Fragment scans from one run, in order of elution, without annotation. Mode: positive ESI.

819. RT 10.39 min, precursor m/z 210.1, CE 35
| m/z | rel. int. |
|---|---|
| 175.0 | 85 |
| 192.8 | 999 |
| 193.9 | 48 |

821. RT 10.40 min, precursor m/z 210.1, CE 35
| m/z | rel. int. |
|---|---|
| 174.9 | 91 |
| 192.9 | 999 |
| 193.9 | 53 |

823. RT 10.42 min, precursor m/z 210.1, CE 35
| m/z | rel. int. |
|---|---|
| 175.0 | 88 |
| 192.9 | 999 |
| 194.0 | 50 |

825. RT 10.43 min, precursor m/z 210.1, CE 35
| m/z | rel. int. |
|---|---|
| 175.0 | 87 |
| 192.8 | 999 |
| 193.9 | 55 |

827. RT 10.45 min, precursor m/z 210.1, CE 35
| m/z | rel. int. |
|---|---|
| 174.9 | 78 |
| 192.9 | 999 |
| 193.9 | 57 |

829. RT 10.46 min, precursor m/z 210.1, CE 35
| m/z | rel. int. |
|---|---|
| 174.9 | 97 |
| 192.9 | 999 |
| 194.0 | 62 |

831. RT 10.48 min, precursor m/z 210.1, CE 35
| m/z | rel. int. |
|---|---|
| 175.0 | 88 |
| 192.9 | 999 |
| 194.0 | 60 |

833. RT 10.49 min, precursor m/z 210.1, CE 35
| m/z | rel. int. |
|---|---|
| 174.9 | 85 |
| 192.9 | 999 |
| 194.0 | 59 |

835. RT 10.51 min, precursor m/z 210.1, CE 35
| m/z | rel. int. |
|---|---|
| 174.9 | 89 |
| 192.9 | 999 |
| 193.9 | 53 |

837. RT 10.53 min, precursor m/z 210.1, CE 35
| m/z | rel. int. |
|---|---|
| 174.9 | 80 |
| 192.9 | 999 |
| 193.9 | 51 |

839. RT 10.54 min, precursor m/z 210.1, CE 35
| m/z | rel. int. |
|---|---|
| 174.9 | 79 |
| 192.9 | 999 |
| 194.0 | 57 |

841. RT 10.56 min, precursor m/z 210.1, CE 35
| m/z | rel. int. |
|---|---|
| 174.9 | 91 |
| 192.9 | 999 |
| 194.0 | 56 |

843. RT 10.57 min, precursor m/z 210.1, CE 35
| m/z | rel. int. |
|---|---|
| 175.0 | 98 |
| 192.9 | 999 |
| 194.0 | 57 |

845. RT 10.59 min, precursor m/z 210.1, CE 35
| m/z | rel. int. |
|---|---|
| 174.9 | 95 |
| 192.9 | 999 |
| 193.9 | 46 |

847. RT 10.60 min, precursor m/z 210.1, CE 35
| m/z | rel. int. |
|---|---|
| 175.0 | 78 |
| 192.9 | 999 |
| 193.9 | 58 |

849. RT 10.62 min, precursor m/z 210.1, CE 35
| m/z | rel. int. |
|---|---|
| 175.0 | 88 |
| 192.9 | 999 |
| 193.9 | 46 |

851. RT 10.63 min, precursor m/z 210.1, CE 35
| m/z | rel. int. |
|---|---|
| 175.0 | 76 |
| 192.9 | 999 |
| 194.0 | 55 |

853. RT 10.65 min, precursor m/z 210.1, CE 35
| m/z | rel. int. |
|---|---|
| 175.0 | 93 |
| 192.9 | 999 |
| 193.9 | 52 |

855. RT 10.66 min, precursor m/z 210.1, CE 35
| m/z | rel. int. |
|---|---|
| 175.0 | 92 |
| 192.9 | 999 |
| 194.0 | 55 |

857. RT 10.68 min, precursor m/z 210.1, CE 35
| m/z | rel. int. |
|---|---|
| 175.0 | 78 |
| 192.9 | 999 |
| 194.0 | 56 |

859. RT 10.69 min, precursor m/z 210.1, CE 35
| m/z | rel. int. |
|---|---|
| 175.0 | 81 |
| 192.9 | 999 |
| 193.9 | 56 |

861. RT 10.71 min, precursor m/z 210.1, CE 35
| m/z | rel. int. |
|---|---|
| 174.9 | 98 |
| 192.8 | 999 |
| 193.9 | 72 |

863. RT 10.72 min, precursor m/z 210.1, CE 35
| m/z | rel. int. |
|---|---|
| 175.1 | 92 |
| 192.9 | 999 |
| 194.0 | 65 |

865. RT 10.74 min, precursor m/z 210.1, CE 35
| m/z | rel. int. |
|---|---|
| 175.0 | 85 |
| 192.9 | 999 |
| 193.9 | 67 |

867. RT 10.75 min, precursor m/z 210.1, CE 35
| m/z | rel. int. |
|---|---|
| 174.9 | 74 |
| 192.9 | 999 |
| 194.0 | 62 |

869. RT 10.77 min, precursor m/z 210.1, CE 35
| m/z | rel. int. |
|---|---|
| 175.0 | 84 |
| 192.9 | 999 |
| 193.9 | 52 |

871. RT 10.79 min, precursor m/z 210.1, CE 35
| m/z | rel. int. |
|---|---|
| 174.9 | 85 |
| 192.9 | 999 |
| 194.0 | 51 |

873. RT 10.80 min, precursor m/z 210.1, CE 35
| m/z | rel. int. |
|---|---|
| 175.0 | 81 |
| 192.9 | 999 |
| 193.9 | 48 |

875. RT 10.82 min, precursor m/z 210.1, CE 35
| m/z | rel. int. |
|---|---|
| 174.9 | 91 |
| 192.9 | 999 |
| 194.0 | 53 |

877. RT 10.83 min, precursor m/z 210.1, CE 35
| m/z | rel. int. |
|---|---|
| 175.0 | 81 |
| 192.9 | 999 |
| 194.0 | 57 |

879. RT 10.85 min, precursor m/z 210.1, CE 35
| m/z | rel. int. |
|---|---|
| 174.9 | 82 |
| 192.9 | 999 |
| 193.9 | 57 |

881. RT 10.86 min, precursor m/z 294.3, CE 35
| m/z | rel. int. |
|---|---|
| 173.0 | 22 |
| 249.1 | 999 |
| 250.1 | 100 |

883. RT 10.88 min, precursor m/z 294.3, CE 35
| m/z | rel. int. |
|---|---|
| 173.1 | 26 |
| 249.1 | 999 |
| 250.1 | 105 |

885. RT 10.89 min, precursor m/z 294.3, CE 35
| m/z | rel. int. |
|---|---|
| 173.1 | 23 |
| 249.0 | 999 |
| 250.1 | 103 |

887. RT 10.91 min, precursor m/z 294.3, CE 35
| m/z | rel. int. |
|---|---|
| 249.0 | 999 |
| 250.1 | 111 |

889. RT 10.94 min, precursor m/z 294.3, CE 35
| m/z | rel. int. |
|---|---|
| 173.1 | 23 |
| 249.0 | 999 |
| 250.0 | 97 |

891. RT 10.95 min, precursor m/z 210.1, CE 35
| m/z | rel. int. |
|---|---|
| 174.9 | 84 |
| 192.9 | 999 |
| 194.0 | 55 |

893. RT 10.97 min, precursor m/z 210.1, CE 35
| m/z | rel. int. |
|---|---|
| 175.0 | 78 |
| 192.9 | 999 |
| 194.0 | 49 |

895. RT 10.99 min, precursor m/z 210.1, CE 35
| m/z | rel. int. |
|---|---|
| 174.9 | 80 |
| 192.9 | 999 |
| 193.9 | 54 |

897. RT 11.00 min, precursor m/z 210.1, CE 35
| m/z | rel. int. |
|---|---|
| 174.9 | 85 |
| 192.9 | 999 |
| 193.9 | 50 |

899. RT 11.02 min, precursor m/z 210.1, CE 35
| m/z | rel. int. |
|---|---|
| 174.9 | 88 |
| 192.9 | 999 |
| 194.0 | 55 |

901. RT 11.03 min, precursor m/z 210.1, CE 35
| m/z | rel. int. |
|---|---|
| 175.0 | 92 |
| 192.9 | 999 |
| 193.9 | 52 |

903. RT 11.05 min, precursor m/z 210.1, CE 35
| m/z | rel. int. |
|---|---|
| 175.0 | 83 |
| 192.9 | 999 |
| 193.9 | 48 |

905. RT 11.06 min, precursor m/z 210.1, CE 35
| m/z | rel. int. |
|---|---|
| 175.0 | 94 |
| 192.9 | 999 |
| 194.0 | 54 |

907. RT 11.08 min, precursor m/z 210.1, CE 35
| m/z | rel. int. |
|---|---|
| 175.0 | 83 |
| 192.9 | 999 |
| 194.0 | 58 |

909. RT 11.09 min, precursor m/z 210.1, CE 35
| m/z | rel. int. |
|---|---|
| 174.9 | 81 |
| 192.9 | 999 |
| 194.0 | 63 |

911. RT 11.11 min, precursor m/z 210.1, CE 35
| m/z | rel. int. |
|---|---|
| 174.9 | 79 |
| 192.9 | 999 |
| 193.9 | 67 |

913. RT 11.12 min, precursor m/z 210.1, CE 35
| m/z | rel. int. |
|---|---|
| 175.0 | 81 |
| 192.9 | 999 |
| 194.0 | 58 |

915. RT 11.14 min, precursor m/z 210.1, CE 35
| m/z | rel. int. |
|---|---|
| 175.0 | 75 |
| 192.9 | 999 |
| 194.0 | 63 |

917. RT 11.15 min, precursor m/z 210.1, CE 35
| m/z | rel. int. |
|---|---|
| 174.9 | 92 |
| 192.9 | 999 |
| 194.0 | 61 |

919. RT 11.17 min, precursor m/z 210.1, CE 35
| m/z | rel. int. |
|---|---|
| 175.1 | 84 |
| 192.9 | 999 |
| 193.9 | 58 |

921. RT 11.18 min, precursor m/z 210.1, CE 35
| m/z | rel. int. |
|---|---|
| 174.9 | 89 |
| 192.9 | 999 |
| 194.0 | 59 |

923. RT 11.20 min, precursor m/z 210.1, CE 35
| m/z | rel. int. |
|---|---|
| 175.0 | 83 |
| 192.9 | 999 |
| 194.0 | 54 |

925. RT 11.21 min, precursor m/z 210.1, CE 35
| m/z | rel. int. |
|---|---|
| 174.9 | 82 |
| 192.9 | 999 |
| 194.0 | 57 |

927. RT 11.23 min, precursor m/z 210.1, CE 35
| m/z | rel. int. |
|---|---|
| 175.0 | 84 |
| 192.9 | 999 |
| 193.9 | 53 |

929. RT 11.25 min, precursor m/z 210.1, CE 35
| m/z | rel. int. |
|---|---|
| 175.0 | 74 |
| 192.9 | 999 |
| 194.0 | 55 |

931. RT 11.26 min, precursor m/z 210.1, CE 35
| m/z | rel. int. |
|---|---|
| 174.9 | 88 |
| 192.9 | 999 |
| 193.9 | 69 |

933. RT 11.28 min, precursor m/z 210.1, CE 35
| m/z | rel. int. |
|---|---|
| 175.0 | 91 |
| 192.8 | 999 |
| 193.9 | 56 |

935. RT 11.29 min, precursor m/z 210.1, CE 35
| m/z | rel. int. |
|---|---|
| 174.9 | 85 |
| 192.9 | 999 |
| 193.9 | 52 |

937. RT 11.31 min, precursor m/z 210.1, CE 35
| m/z | rel. int. |
|---|---|
| 174.9 | 87 |
| 192.9 | 999 |
| 194.0 | 63 |

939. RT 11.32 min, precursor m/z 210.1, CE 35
| m/z | rel. int. |
|---|---|
| 175.0 | 87 |
| 192.8 | 999 |
| 193.9 | 56 |

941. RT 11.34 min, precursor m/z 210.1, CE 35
| m/z | rel. int. |
|---|---|
| 174.9 | 80 |
| 192.9 | 999 |
| 194.0 | 58 |

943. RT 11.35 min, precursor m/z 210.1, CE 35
| m/z | rel. int. |
|---|---|
| 174.9 | 85 |
| 192.9 | 999 |
| 194.0 | 52 |

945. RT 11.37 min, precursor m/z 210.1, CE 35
| m/z | rel. int. |
|---|---|
| 174.9 | 87 |
| 192.9 | 999 |
| 194.0 | 56 |

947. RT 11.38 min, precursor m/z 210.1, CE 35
| m/z | rel. int. |
|---|---|
| 175.0 | 104 |
| 192.8 | 999 |
| 193.9 | 70 |

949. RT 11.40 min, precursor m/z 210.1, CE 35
| m/z | rel. int. |
|---|---|
| 174.9 | 93 |
| 192.9 | 999 |
| 194.0 | 59 |

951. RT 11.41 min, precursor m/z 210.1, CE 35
| m/z | rel. int. |
|---|---|
| 175.0 | 84 |
| 192.9 | 999 |
| 193.9 | 57 |

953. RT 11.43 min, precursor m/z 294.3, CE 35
| m/z | rel. int. |
|---|---|
| 173.0 | 24 |
| 249.0 | 999 |
| 250.0 | 102 |

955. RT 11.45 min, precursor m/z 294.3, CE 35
| m/z | rel. int. |
|---|---|
| 173.1 | 25 |
| 249.1 | 999 |
| 250.1 | 121 |

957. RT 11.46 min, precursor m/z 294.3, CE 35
| m/z | rel. int. |
|---|---|
| 173.1 | 27 |
| 249.0 | 999 |
| 250.0 | 111 |

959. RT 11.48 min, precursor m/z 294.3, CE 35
| m/z | rel. int. |
|---|---|
| 173.1 | 26 |
| 249.0 | 999 |
| 250.0 | 93 |

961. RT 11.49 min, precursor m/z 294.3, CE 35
| m/z | rel. int. |
|---|---|
| 173.1 | 25 |
| 249.0 | 999 |
| 250.1 | 93 |

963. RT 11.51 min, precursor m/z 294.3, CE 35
| m/z | rel. int. |
|---|---|
| 173.1 | 24 |
| 249.0 | 999 |
| 250.1 | 107 |

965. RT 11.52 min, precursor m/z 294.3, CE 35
| m/z | rel. int. |
|---|---|
| 173.0 | 25 |
| 249.0 | 999 |
| 250.1 | 100 |

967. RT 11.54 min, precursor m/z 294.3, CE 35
| m/z | rel. int. |
|---|---|
| 173.2 | 23 |
| 249.0 | 999 |
| 250.2 | 95 |

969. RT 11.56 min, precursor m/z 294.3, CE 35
| m/z | rel. int. |
|---|---|
| 173.2 | 23 |
| 249.0 | 999 |
| 250.0 | 99 |

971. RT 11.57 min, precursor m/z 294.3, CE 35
| m/z | rel. int. |
|---|---|
| 249.0 | 999 |
| 250.0 | 89 |

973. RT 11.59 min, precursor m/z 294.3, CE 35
| m/z | rel. int. |
|---|---|
| 249.1 | 999 |
| 250.1 | 87 |

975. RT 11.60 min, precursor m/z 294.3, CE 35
| m/z | rel. int. |
|---|---|
| 173.0 | 31 |
| 249.0 | 999 |
| 250.1 | 105 |

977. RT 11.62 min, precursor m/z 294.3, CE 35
| m/z | rel. int. |
|---|---|
| 173.0 | 21 |
| 249.1 | 999 |
| 250.1 | 88 |

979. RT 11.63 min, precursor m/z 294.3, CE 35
| m/z | rel. int. |
|---|---|
| 173.1 | 28 |
| 249.1 | 999 |
| 250.1 | 96 |

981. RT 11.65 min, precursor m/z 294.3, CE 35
| m/z | rel. int. |
|---|---|
| 173.0 | 20 |
| 249.0 | 999 |
| 250.1 | 91 |

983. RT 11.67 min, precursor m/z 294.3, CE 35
| m/z | rel. int. |
|---|---|
| 173.0 | 25 |
| 249.0 | 999 |
| 250.1 | 101 |

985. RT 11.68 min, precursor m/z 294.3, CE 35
| m/z | rel. int. |
|---|---|
| 173.0 | 23 |
| 249.1 | 999 |
| 250.1 | 118 |

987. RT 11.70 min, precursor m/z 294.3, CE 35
| m/z | rel. int. |
|---|---|
| 173.1 | 20 |
| 249.0 | 999 |
| 250.1 | 91 |

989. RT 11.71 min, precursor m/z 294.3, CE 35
| m/z | rel. int. |
|---|---|
| 173.0 | 23 |
| 249.1 | 999 |
| 250.1 | 88 |

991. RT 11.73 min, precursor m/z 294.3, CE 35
| m/z | rel. int. |
|---|---|
| 173.1 | 28 |
| 249.1 | 999 |
| 250.1 | 95 |

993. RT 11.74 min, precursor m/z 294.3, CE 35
| m/z | rel. int. |
|---|---|
| 173.1 | 21 |
| 249.0 | 999 |
| 250.0 | 118 |

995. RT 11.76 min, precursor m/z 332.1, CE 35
| m/z | rel. int. |
|---|---|
| 108.1 | 26 |
| 136.1 | 24 |
| 152.0 | 85 |
| 170.1 | 89 |
| 314.1 | 999 |
| 315.1 | 150 |

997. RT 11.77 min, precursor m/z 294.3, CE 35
| m/z | rel. int. |
|---|---|
| 173.0 | 27 |
| 249.0 | 999 |
| 250.0 | 99 |

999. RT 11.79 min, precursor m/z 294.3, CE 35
| m/z | rel. int. |
|---|---|
| 173.1 | 21 |
| 249.1 | 999 |
| 250.1 | 112 |

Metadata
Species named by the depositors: Arabidopsis thaliana
MS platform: LTQ-FT (Thermo Fisher Scientific)
This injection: organism: Arabidopsis thaliana; ecotype: T87; tissue: culture cell
Dataset: Arabidopsis thaliana T87 culture cell metabolite analysis
Repository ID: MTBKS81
